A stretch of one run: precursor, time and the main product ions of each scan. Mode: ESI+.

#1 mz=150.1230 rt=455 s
(120.0765,3) (134.0923,7) (135.1004,45) (136.1028,6) (150.1258,100)

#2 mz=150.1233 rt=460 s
(120.0753,2) (134.0922,11) (135.1003,51) (136.1036,7) (150.1255,100)

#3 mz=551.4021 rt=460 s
(266.9488,79) (369.2087,96) (370.2079,85) (509.3874,100) (511.4036,92)

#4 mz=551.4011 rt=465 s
(246.8955,80) (270.2716,100) (383.2398,53) (509.4086,100) (511.4012,84) (549.4497,59)

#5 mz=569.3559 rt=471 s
(158.9622,62) (226.9520,100) (322.8730,18) (525.4094,18) (526.4344,12) (527.4219,21) (565.6831,19) (566.5552,15) (567.2822,25) (567.5193,20)

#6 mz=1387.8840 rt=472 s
(362.9308,33) (430.9191,42) (517.2792,100) (546.8455,36) (615.1603,35) (778.3907,58) (863.8768,35) (936.6440,47) (1209.8242,67) (1210.8192,24) (1211.8280,39) (1213.8170,22) (1214.8285,55) (1227.8290,48) (1228.8396,30) (1294.3954,37) (1361.8872,25) (1368.9207,31)

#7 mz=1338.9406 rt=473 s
(362.9282,33) (430.9191,38) (663.3580,29) (666.7358,30) (806.4999,31) (1031.5781,36) (1047.2318,21) (1253.4424,30) (1278.9382,57) (1279.9406,100) (1280.9352,37)

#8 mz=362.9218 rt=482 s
(158.9628,100) (226.9519,37)

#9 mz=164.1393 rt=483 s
(122.0874,10) (134.0915,10) (135.1019,18) (149.1163,18) (150.1233,6) (164.1409,100)

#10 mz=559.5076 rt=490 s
(158.9627,100) (216.9232,97) (226.9492,64) (308.9149,93) (330.8827,78) (348.9165,47) (557.4968,58)

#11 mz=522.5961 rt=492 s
(521.3537,8) (522.6025,100)

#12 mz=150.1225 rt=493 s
(120.0775,2) (134.0934,9) (135.1009,54) (136.1032,6) (150.1255,100)

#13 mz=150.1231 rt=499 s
(120.0760,2) (134.0917,9) (135.0995,50) (136.1029,4) (150.1244,100)

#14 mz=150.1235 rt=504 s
(120.0736,3) (134.0924,9) (135.1012,49) (136.1044,9) (150.1252,100)

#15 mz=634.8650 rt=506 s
(150.1261,7) (158.9629,39) (226.9538,85) (311.2807,9) (312.8833,9) (362.8547,11) (434.8968,6) (565.4299,100) (566.4352,25) (567.4271,13)

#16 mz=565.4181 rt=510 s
(158.9630,44) (226.9476,100) (369.2050,15) (523.3931,14)

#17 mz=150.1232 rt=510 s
(120.0751,4) (134.0930,11) (135.1009,49) (136.1033,6) (150.1252,100)

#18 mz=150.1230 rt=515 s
(134.0935,7) (135.1013,53) (136.1024,4) (150.1256,100)

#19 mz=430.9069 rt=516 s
(158.9618,100) (226.9478,34) (362.2293,5) (428.2318,12) (428.7365,5)

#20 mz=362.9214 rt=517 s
(158.9618,100) (226.9473,37) (230.0590,32) (240.0493,22) (361.1560,14)

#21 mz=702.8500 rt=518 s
(150.1281,8) (158.9635,73) (226.9533,100) (362.9240,10) (406.8528,5) (531.8176,8)

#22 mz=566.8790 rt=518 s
(158.9577,37) (226.9510,100) (228.0279,9) (362.8004,8) (525.4061,6)

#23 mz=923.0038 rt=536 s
(299.9243,22) (321.9280,20) (433.9288,17) (451.9479,20) (453.9428,14) (545.9566,37) (565.9567,32) (657.9575,31) (677.9734,86) (678.9638,37) (789.9913,100) (790.9829,41) (877.4896,19) (923.0035,87)

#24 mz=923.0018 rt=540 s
(250.9018,10) (258.9687,14) (319.9266,13) (321.9286,26) (339.9301,10) (341.9427,15) (411.9369,17) (433.9483,10) (453.9435,35) (483.9922,14) (515.9588,13) (543.9540,14) (545.9594,11) (563.9629,9) (565.9590,44) (659.9867,10) (677.9771,53) (678.9656,11) (748.0554,13) (789.9877,100) (790.9900,18) (923.0123,89)

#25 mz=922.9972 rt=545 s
(238.9656,14) (247.9379,24) (319.9369,19) (321.9271,68) (342.9181,29) (411.9487,14) (432.9518,13) (433.9343,24) (543.9607,15) (545.9549,34) (565.9665,74) (566.9503,28) (657.9730,47) (675.9932,22) (677.9782,66) (678.9565,27) (741.4104,22) (786.1351,17) (789.9930,100) (790.9924,12) (807.9956,16)

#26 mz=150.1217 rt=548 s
(120.0766,20) (134.0983,10) (135.1018,100) (136.1113,12)

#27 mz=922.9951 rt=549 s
(229.9260,23) (321.9300,30) (339.9425,13) (433.9401,22) (451.9724,15) (453.9606,17) (454.9294,15) (474.9623,22) (543.9775,14) (545.9780,11) (546.9579,11) (565.9753,18) (657.9828,39) (677.9738,62) (678.4149,18) (770.0065,12) (789.9911,100)

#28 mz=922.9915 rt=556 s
(155.9792,20) (236.9569,13) (250.9139,15) (270.9151,12) (319.9464,22) (321.9315,56) (431.9513,17) (433.9550,38) (453.9415,25) (454.9441,34) (543.9603,32) (545.9442,30) (565.9642,47) (566.9386,18) (657.9722,23) (675.9899,17) (677.9742,100) (678.9594,37) (789.9948,86) (790.9866,34) (791.9988,14) (807.9919,27)

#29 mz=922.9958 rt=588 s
(247.9324,11) (250.9193,16) (319.9356,17) (342.9251,12) (431.9344,10) (433.9438,37) (451.9434,12) (452.9376,19) (453.9474,21) (454.9309,16) (488.2348,15) (503.9516,13) (543.9512,11) (564.9372,11) (565.9545,42) (566.9651,13) (657.9697,38) (677.9811,66) (678.9604,21) (789.9937,100) (912.9238,14) (923.0078,100)

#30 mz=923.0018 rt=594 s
(230.9341,14) (250.9169,11) (319.9317,19) (321.9281,21) (339.9462,12) (341.9378,18) (342.9205,10) (362.9257,10) (433.9426,12) (453.9464,22) (454.9301,23) (545.9550,24) (563.9724,11) (565.9613,30) (635.9455,11) (657.9600,19) (677.9802,58) (678.9577,15) (789.9854,100) (790.9858,12) (823.5828,13) (923.0074,93)

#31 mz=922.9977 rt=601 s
(248.9162,12) (250.9067,10) (299.9395,21) (319.9188,17) (320.9165,10) (321.9289,37) (341.9312,19) (342.9242,13) (411.9459,10) (431.9300,17) (453.9270,24) (545.9382,15) (563.9551,15) (565.9517,45) (566.9489,19) (657.9608,14) (677.9615,85) (678.9722,19) (789.9730,100) (790.9626,22) (900.4171,11) (923.0007,81)

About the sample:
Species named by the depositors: Multiple
Acquired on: micrOTOF-Q II
Study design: Soil bacterial isolates were grown in media with high or low phosphate, with or without Arabidopsis root exudate, to see how phosphate and exudate change their metabolites. Each isolate from box one of the library was extracted with ethyl acetate.
Preparation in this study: Ethyl acetate extracts of isolate cultures; LC-MS on micrOTOF-Q II.
Strain: isolate 214
Extract: ethyl acetate
Treatment: root exudate added
